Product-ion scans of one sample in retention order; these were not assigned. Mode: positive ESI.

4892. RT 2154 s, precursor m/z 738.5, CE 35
+++ (over 30%): 597.5
++ (5 to 30%): 598.6

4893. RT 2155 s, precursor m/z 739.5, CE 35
+++ (over 30%): 597.5,598.5
++ (5 to 30%): 599.6

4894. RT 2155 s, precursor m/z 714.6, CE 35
+++ (over 30%): 696.4
++ (5 to 30%): 534.4,573.4
+ (up to 5%): 574.6

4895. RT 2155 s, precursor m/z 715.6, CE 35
+++ (over 30%): 696.4,697.4
++ (5 to 30%): 534.4,573.5,574.5
+ (up to 5%): 535.5,552.0

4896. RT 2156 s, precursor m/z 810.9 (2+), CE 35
+++ (over 30%): 679.8,680.6,736.5,737.2
++ (5 to 30%): 665.9,666.7,722.6,727.9,738.1,788.1,793.5,1065.5,1066.7,1164.6,1165.7,1166.7,1221.6,1222.7

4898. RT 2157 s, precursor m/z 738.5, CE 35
+++ (over 30%): 597.5,598.6

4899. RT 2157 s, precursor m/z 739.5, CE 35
+++ (over 30%): 597.5,598.5
++ (5 to 30%): 599.6

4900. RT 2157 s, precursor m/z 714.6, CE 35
+++ (over 30%): 696.4
++ (5 to 30%): 534.4,573.5,574.6

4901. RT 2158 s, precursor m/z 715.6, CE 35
+++ (over 30%): 696.4,697.5
++ (5 to 30%): 534.4,573.5,574.5
+ (up to 5%): 535.6,575.6

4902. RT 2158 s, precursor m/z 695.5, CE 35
+++ (over 30%): 597.4
++ (5 to 30%): 595.5,598.6

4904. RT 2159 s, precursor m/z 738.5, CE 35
+++ (over 30%): 597.5
++ (5 to 30%): 598.5

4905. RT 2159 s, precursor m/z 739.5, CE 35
+++ (over 30%): 597.5,598.5
++ (5 to 30%): 599.4

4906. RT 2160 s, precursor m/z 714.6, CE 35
+++ (over 30%): 696.4
++ (5 to 30%): 534.4,573.5,574.5,695.8

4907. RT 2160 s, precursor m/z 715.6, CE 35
+++ (over 30%): 696.4,697.4
++ (5 to 30%): 534.4,552.1,573.5,574.5
+ (up to 5%): 575.5

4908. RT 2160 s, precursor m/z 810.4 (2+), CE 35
+++ (over 30%): 680.1,736.4,737.1
++ (5 to 30%): 665.8,666.5,681.1,722.7,723.4,738.0,788.2,793.2,994.5,1065.5,1164.6,1165.6,1166.6,1221.7,1222.7

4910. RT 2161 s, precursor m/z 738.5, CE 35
+++ (over 30%): 597.5,598.6

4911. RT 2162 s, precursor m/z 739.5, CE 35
+++ (over 30%): 597.5,598.5
++ (5 to 30%): 599.6

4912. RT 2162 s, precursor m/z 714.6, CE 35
+++ (over 30%): 696.4
++ (5 to 30%): 534.4,573.5,574.5,695.8

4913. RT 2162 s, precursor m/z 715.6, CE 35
+++ (over 30%): 696.4,697.4
++ (5 to 30%): 534.4,573.5,574.5
+ (up to 5%): 575.7

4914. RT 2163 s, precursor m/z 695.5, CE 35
+++ (over 30%): 597.5
++ (5 to 30%): 595.6,598.6

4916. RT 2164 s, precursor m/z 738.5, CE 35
+++ (over 30%): 597.5,598.5

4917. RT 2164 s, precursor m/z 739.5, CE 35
+++ (over 30%): 597.5,598.5
++ (5 to 30%): 599.5

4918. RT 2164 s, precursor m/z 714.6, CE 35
+++ (over 30%): 696.4
++ (5 to 30%): 534.4,573.5,574.5
+ (up to 5%): 516.5

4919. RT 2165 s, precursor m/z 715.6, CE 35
+++ (over 30%): 696.4,697.4
++ (5 to 30%): 534.4,535.5,573.5,574.5
+ (up to 5%): 575.5

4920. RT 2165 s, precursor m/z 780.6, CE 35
+++ (over 30%): 357.3,421.3,501.7,502.6,553.8,606.5,666.2,667.0,680.5,729.2,756.5,761.4,763.0,763.7,764.6
++ (5 to 30%): 233.4,594.2,614.7

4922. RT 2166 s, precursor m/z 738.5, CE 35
+++ (over 30%): 597.5,598.5

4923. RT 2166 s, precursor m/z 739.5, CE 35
+++ (over 30%): 597.5,598.5
++ (5 to 30%): 599.5

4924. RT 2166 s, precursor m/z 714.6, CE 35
+++ (over 30%): 696.4
++ (5 to 30%): 534.4,573.5
+ (up to 5%): 574.6

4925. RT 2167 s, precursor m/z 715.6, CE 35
+++ (over 30%): 696.4,697.4
++ (5 to 30%): 534.4,535.4,573.5,574.5,575.5
+ (up to 5%): 552.1

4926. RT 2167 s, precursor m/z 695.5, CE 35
+++ (over 30%): 597.6
++ (5 to 30%): 595.5,596.8,598.5

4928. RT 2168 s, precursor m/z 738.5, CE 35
+++ (over 30%): 597.5,598.5

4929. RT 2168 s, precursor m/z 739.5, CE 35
+++ (over 30%): 597.5,598.5
++ (5 to 30%): 599.6

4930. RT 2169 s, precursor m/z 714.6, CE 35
+++ (over 30%): 696.4
++ (5 to 30%): 534.4,573.5,574.5,695.8

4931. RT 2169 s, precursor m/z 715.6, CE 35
+++ (over 30%): 696.4,697.4
++ (5 to 30%): 534.4,573.5,574.5
+ (up to 5%): 535.5,552.1,575.5

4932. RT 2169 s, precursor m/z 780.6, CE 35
+++ (over 30%): 313.5,356.6,500.5,502.5,507.5,548.7,553.3,595.1,597.1,616.9,639.4,649.4,681.5,701.5,707.9,742.9,761.6,763.0

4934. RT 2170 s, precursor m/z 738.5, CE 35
+++ (over 30%): 597.5,598.6

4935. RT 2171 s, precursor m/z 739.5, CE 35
+++ (over 30%): 597.5,598.5
++ (5 to 30%): 599.5

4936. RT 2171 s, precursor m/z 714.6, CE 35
+++ (over 30%): 696.3
++ (5 to 30%): 534.4,573.5
+ (up to 5%): 574.6

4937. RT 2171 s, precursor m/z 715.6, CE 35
+++ (over 30%): 696.4,697.4
++ (5 to 30%): 534.4,573.5,574.5
+ (up to 5%): 552.2,575.6

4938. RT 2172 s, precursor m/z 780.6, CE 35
+++ (over 30%): 376.4,397.2,502.6,520.5,553.5,565.2,579.3,589.5,597.5,599.4,620.2,642.9,669.7,726.0,738.3,760.7,763.4
++ (5 to 30%): 500.6

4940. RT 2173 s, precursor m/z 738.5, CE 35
+++ (over 30%): 597.5,598.6

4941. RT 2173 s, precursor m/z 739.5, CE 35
+++ (over 30%): 597.5,598.5
++ (5 to 30%): 599.5

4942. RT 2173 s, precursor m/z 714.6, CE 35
+++ (over 30%): 696.4
++ (5 to 30%): 534.4,573.4,574.6

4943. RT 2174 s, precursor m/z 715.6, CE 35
+++ (over 30%): 696.4,697.4
++ (5 to 30%): 534.4,573.4,574.5
+ (up to 5%): 575.6

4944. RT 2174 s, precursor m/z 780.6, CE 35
+++ (over 30%): 365.3,377.3,379.7,460.0,500.5,518.6,519.3,520.5,553.5,590.4,598.8,667.5,685.0,697.7,754.9,761.3,762.2,763.2

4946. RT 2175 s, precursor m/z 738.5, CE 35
+++ (over 30%): 597.5
++ (5 to 30%): 598.5

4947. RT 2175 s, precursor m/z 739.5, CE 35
+++ (over 30%): 597.5,598.5
++ (5 to 30%): 599.6

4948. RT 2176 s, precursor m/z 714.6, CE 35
+++ (over 30%): 696.4
++ (5 to 30%): 534.5,573.5,574.6,695.3

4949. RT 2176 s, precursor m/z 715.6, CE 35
+++ (over 30%): 696.4,697.4
++ (5 to 30%): 534.4,573.5,574.5,575.5
+ (up to 5%): 535.5

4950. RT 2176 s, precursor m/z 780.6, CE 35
+++ (over 30%): 436.0,502.6,519.7,520.5,597.4,607.3,667.6,708.0,761.9,763.6
++ (5 to 30%): 331.3,501.4,617.7,648.7,652.5,697.5,734.5,744.3

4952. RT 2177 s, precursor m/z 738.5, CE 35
+++ (over 30%): 597.5,598.6

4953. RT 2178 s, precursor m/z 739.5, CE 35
+++ (over 30%): 597.5,598.5
++ (5 to 30%): 599.5

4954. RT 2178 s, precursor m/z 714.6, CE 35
+++ (over 30%): 696.3
++ (5 to 30%): 534.4,573.5,574.5

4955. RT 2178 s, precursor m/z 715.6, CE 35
+++ (over 30%): 696.4,697.5
++ (5 to 30%): 534.4,573.5,574.5

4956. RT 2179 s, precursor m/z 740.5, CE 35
+++ (over 30%): 597.5,598.5
++ (5 to 30%): 599.5

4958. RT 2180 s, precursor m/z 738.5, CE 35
+++ (over 30%): 597.5,598.5

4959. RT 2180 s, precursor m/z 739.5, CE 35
+++ (over 30%): 597.5,598.5
++ (5 to 30%): 599.6

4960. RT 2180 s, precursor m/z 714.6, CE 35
+++ (over 30%): 696.4
++ (5 to 30%): 534.5,573.4,574.6

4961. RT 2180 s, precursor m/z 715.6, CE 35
+++ (over 30%): 696.4,697.5
++ (5 to 30%): 534.4,573.4,574.5
+ (up to 5%): 535.4,575.5

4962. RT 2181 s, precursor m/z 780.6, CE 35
+++ (over 30%): 243.2,265.7,502.6,518.4,595.7,597.6,606.6,639.3,648.4,666.4,667.6,681.6,699.6,719.4,723.4,732.4,761.1,763.3

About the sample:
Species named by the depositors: Glycine max
Mass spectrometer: LTQ-FT (Thermo Fisher Scientific)
Sample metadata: organism: Glycine max; tissue: green seed; cultivar: Tanbakuro
Data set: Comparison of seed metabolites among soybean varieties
